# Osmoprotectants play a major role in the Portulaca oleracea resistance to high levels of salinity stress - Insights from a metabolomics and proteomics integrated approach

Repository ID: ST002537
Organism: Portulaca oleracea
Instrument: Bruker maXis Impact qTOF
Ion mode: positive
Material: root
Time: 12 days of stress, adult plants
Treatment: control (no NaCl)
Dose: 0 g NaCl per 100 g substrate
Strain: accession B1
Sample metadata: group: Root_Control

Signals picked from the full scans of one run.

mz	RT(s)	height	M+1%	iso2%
377.3	242	8.3e2	-	-
637.5	243	1.6e3	-	-
353.3	243	1.0e3	-	-
438.4	243	8.4e2	-	-
751.5	244	9.6e2	-	-
430.9	244	9.6e2	-	-
492.8	244	8.6e2	-	-
952.4	244	8.4e2	-	-
817.7	244	1.4e3	-	-
339.3	244	1.3e3	-	-
495.8	244	1.2e3	-	-
473.8	244	1.1e3	-	-
654.4	244	8.6e2	-	-
409.3	245	1.1e3	-	-
295.9	245	9.8e2	-	-
816.6	245	2.4e3	43	-
294.9	245	2.4e3	-	-
301.1	245	2.3e3	-	-
362.9	245	1.3e3	-	-
810.1	245	9.0e2	-	-
286.0	245	8.7e2	-	-
371.3	246	2.0e3	-	-
839.6	246	1.7e3	-	-
984.2	246	1.3e3	-	-
718.5	246	9.7e2	-	-
509.8	246	8.8e2	-	-
855.6	246	1.4e3	-	-
836.3	246	9.4e2	-	-
653.5	247	2.5e3	56	-
637.5	247	1.8e3	56	-
327.2	247	1.7e3	-	-
734.6	247	1.6e3	-	-
471.4	247	1.0e3	-	-
632.5	247	1.7e3	50	-
430.9	247	8.2e2	-	-
490.4	248	1.8e3	-	-
1012.7	248	9.4e2	-	-
955.2	248	8.7e2	-	-
839.1	248	1.2e3	-	-
475.4	248	1.1e3	-	-
315.2	248	1.0e3	-	-
983.7	248	1.0e3	-	-
406.3	248	8.6e2	-	-
723.0	248	8.6e2	-	-
758.9	249	1.1e3	-	-
662.1	249	9.8e2	-	-
297.2	249	9.3e2	-	-
797.2	249	9.1e2	-	-
509.4	249	8.7e2	-	-
525.3	249	1.1e3	-	-
664.5	249	9.4e2	-	-
762.6	250	1.8e3	-	-
1013.7	250	9.2e2	-	-
307.2	250	2.0e3	-	-
327.1	250	1.3e3	-	-
527.3	250	1.0e3	-	-
1070.8	250	9.8e2	-	-
875.0	250	9.3e2	-	-
362.9	251	1.4e3	-	-
549.4	251	8.3e2	-	-
301.1	251	1.9e3	-	-
493.4	251	1.7e3	-	-
509.4	251	1.1e3	-	-
984.2	251	9.4e2	-	-
471.4	252	1.4e3	-	-
809.6	252	9.6e2	-	-
836.6	252	9.1e2	-	-
642.8	252	8.8e2	-	-
526.4	252	9.0e2	-	-
371.3	253	2.4e3	-	-
482.4	253	1.1e3	-	-
341.3	253	8.6e2	-	-
537.5	253	1.7e3	48	-
739.2	254	9.0e2	-	-
465.5	254	1.3e3	-	-
471.4	254	1.2e3	-	-
301.1	255	1.7e3	-	-
362.9	255	1.4e3	-	-
339.3	255	1.3e3	-	-
720.2	255	1.1e3	-	-
371.3	256	2.1e3	-	-
490.9	256	9.0e2	-	-
307.2	256	2.2e3	-	-
471.8	257	2.0e3	-	-
523.9	257	1.4e3	-	-
495.8	257	1.3e3	-	-
1522.0	257	1.2e3	-	-
468.5	257	1.1e3	-	-
509.8	257	9.0e2	-	-
836.3	257	8.2e2	-	-
453.5	257	1.8e3	-	-
700.5	257	1.1e3	-	-
461.4	257	9.0e2	-	-
1013.7	258	1.1e3	-	-
491.4	258	9.5e2	-	-
451.4	259	1.2e3	-	-
372.3	259	1.1e3	-	-
505.5	259	1.0e3	-	-
430.9	259	9.8e2	-	-
371.3	259	2.4e3	-	-
453.5	260	1.7e3	-	-
778.6	260	9.6e2	75	-
744.6	260	9.0e2	-	-
809.6	260	9.2e2	-	-
362.9	261	1.3e3	-	-
604.8	261	1.0e3	-	-
475.4	261	8.3e2	-	-
507.5	262	1.5e3	-	-
523.4	262	1.1e3	-	-
435.5	262	8.9e2	-	-
470.5	262	1.1e3	-	-
913.7	262	8.8e2	-	-
301.1	263	1.5e3	-	-
1013.2	263	1.2e3	-	-
453.5	263	2.3e3	40	-
868.1	263	1.1e3	-	-
752.0	263	9.0e2	-	-
327.2	264	1.9e3	-	-
430.9	264	9.6e2	-	-
455.4	265	1.8e3	-	-
569.5	265	1.7e3	-	-
362.9	265	1.1e3	-	-
301.1	265	1.4e3	-	-
371.3	266	2.5e3	41	-
345.1	266	1.3e3	-	-
461.4	266	9.6e2	-	-
960.0	266	8.4e2	-	-
509.8	266	8.3e2	-	-
471.4	266	1.3e3	-	-
585.4	266	1.3e3	-	-
662.1	266	1.2e3	-	-
570.5	266	1.2e3	-	-
330.2	266	8.4e2	-	-
797.9	267	9.6e2	-	-
465.5	267	1.0e3	-	-
855.6	267	9.9e2	-	-
1013.7	267	9.2e2	-	-
758.2	267	8.9e2	-	-
494.4	267	8.4e2	-	-
359.3	268	9.7e2	-	-
313.2	268	9.4e2	-	-
478.5	268	1.3e3	-	-
362.9	269	1.2e3	-	-
925.7	269	1.0e3	-	-
748.6	269	9.3e2	-	-
797.6	269	1.1e3	-	-
739.5	269	1.1e3	-	-
836.6	269	1.1e3	-	-
874.6	269	8.8e2	-	-
808.6	269	8.6e2	-	-
295.3	269	8.5e2	-	-
477.5	270	2.1e3	-	-
509.4	270	1.3e3	43	-
472.5	270	8.7e2	-	-
327.2	270	1.6e3	-	-
809.6	270	1.4e3	-	-
687.4	270	1.0e3	-	-
437.5	270	1.0e3	-	-
391.3	270	8.3e2	-	-
700.5	271	1.0e3	-	-
777.9	271	9.7e2	-	-
493.4	271	1.7e3	-	-
471.8	271	1.3e3	-	-
354.3	271	1.2e3	-	-
666.5	271	1.1e3	-	-
722.5	272	9.0e2	-	-
1041.7	272	1.0e3	-	-
307.2	273	2.4e3	-	-
327.2	273	1.7e3	-	-
353.3	273	9.4e2	-	-
835.9	273	8.6e2	-	-
372.9	273	8.2e2	-	-
371.3	274	2.5e3	-	-
897.1	274	1.0e3	-	-
1070.8	274	9.8e2	-	-
432.3	274	8.2e2	-	-
430.9	274	1.1e3	-	-
852.7	274	1.0e3	-	-
490.9	274	9.8e2	-	-
662.1	275	1.1e3	-	-
453.4	275	8.6e2	-	-
307.2	276	2.4e3	-	-
372.3	276	1.1e3	-	-
492.8	276	8.8e2	-	-
295.3	277	1.1e3	-	-
739.2	277	1.0e3	-	-
810.1	277	9.1e2	-	-
1013.7	277	8.6e2	-	-
758.2	277	8.2e2	-	-
639.5	278	2.4e3	-	-
433.3	278	9.8e2	-	-
301.1	279	2.0e3	-	-
856.0	279	9.0e2	-	-
781.1	279	8.6e2	-	-
681.2	279	1.1e3	-	-
1071.3	279	1.0e3	-	-
955.7	279	8.4e2	-	-
608.5	280	2.2e3	51	-
613.5	280	2.2e3	-	-
635.5	280	1.6e3	-	-
